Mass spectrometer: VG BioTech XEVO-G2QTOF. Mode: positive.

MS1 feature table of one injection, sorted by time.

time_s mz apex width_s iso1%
52 87.044 5.5e2 2 -
52 116.033 5.0e2 3 -
52 309.059 6.5e2 2 -
52 310.812 6.2e2 2 -
52 116.068 5.3e2 1 -
52 235.022 5.1e2 2 -
52 150.065 4.7e2 2 -
53 120.065 1.0e3 2 -
53 116.035 5.8e2 2 -
53 145.052 7.0e2 1 -
53 146.164 4.4e2 1 -
53 131.033 3.6e2 3 -
53 373.031 3.6e2 1 -
53 357.026 8.9e2 2 -
53 220.031 8.7e2 3 -
53 134.081 7.9e2 2 -
53 251.038 4.6e2 1 -
53 394.970 4.6e2 1 -
53 335.075 4.3e2 2 -
53 322.970 3.8e2 1 -
53 157.049 3.7e2 1 -
53 298.994 5.8e2 3 -
53 399.152 3.8e2 1 -
53 357.251 5.8e2 1 -
54 285.011 8.2e2 1 -
54 256.129 7.0e2 2 -
54 270.100 3.6e2 1 -
54 381.036 3.6e2 1 -
54 490.186 3.6e2 0 -
54 285.014 1.1e3 2 -
54 143.082 6.5e2 1 -
54 382.076 3.7e2 1 -
54 279.044 5.2e2 2 -
54 250.041 4.2e2 2 -
54 233.984 3.6e2 2 -
54 294.002 8.0e2 1 16
54 212.842 6.2e2 1 -
54 414.045 5.4e2 1 -
54 173.020 6.2e2 1 -
54 161.091 4.5e2 2 -
54 323.980 3.8e2 1 -
54 174.894 4.6e2 1 -
55 233.982 4.8e2 3 -
55 130.966 4.7e2 2 -
55 120.080 4.7e2 2 -
55 302.028 6.1e2 1 -
55 305.965 5.9e2 1 -
55 158.961 4.8e2 1 -
55 202.951 7.7e2 2 -
55 516.998 7.3e2 1 -
55 456.112 4.5e2 1 -
55 457.117 3.6e2 1 -
55 517.004 5.9e2 1 -
55 306.005 8.0e2 2 -
55 293.063 7.4e2 2 -
55 205.081 5.9e2 1 -
55 462.177 3.7e2 1 -
55 463.058 3.6e2 1 -
55 335.977 3.6e2 1 -
56 305.974 4.0e2 1 -
56 228.044 3.9e2 1 -
56 432.165 4.7e2 2 -
56 117.072 6.8e2 1 -
56 293.068 5.7e2 2 -
56 426.048 4.0e2 1 -
56 837.151 4.0e2 1 -
56 476.162 1.1e3 3 -
56 458.191 9.8e2 1 -
56 166.086 8.9e2 2 -
56 174.041 1.0e3 1 -
56 558.084 1.0e3 1 -
56 652.233 7.3e2 1 -
56 351.069 7.1e2 4 -
56 186.076 6.8e2 3 -
56 271.083 6.4e2 1 -
56 286.092 5.2e2 1 -
56 106.050 5.1e2 2 -
56 256.079 5.1e2 1 -
56 189.040 4.1e2 1 -
56 494.009 3.7e2 2 -
56 456.051 3.6e2 1 -
56 174.039 1.1e3 2 -
56 705.188 1.1e3 2 28
56 723.197 1.1e3 3 37
56 545.128 9.3e2 2 -
56 448.162 5.0e2 3 -
56 276.999 4.2e2 1 -
56 83.049 3.9e2 2 -
56 279.048 9.5e2 3 -
56 696.224 8.7e2 2 27
56 432.173 7.5e2 2 -
56 685.244 6.0e2 0 -
56 525.664 6.0e2 1 -
56 542.147 5.4e2 2 -
56 70.064 3.9e2 2 -
56 361.136 7.7e2 1 -
56 143.125 7.4e2 3 -
56 900.207 6.4e2 1 -
56 187.110 5.9e2 3 -
56 272.114 5.2e2 2 -
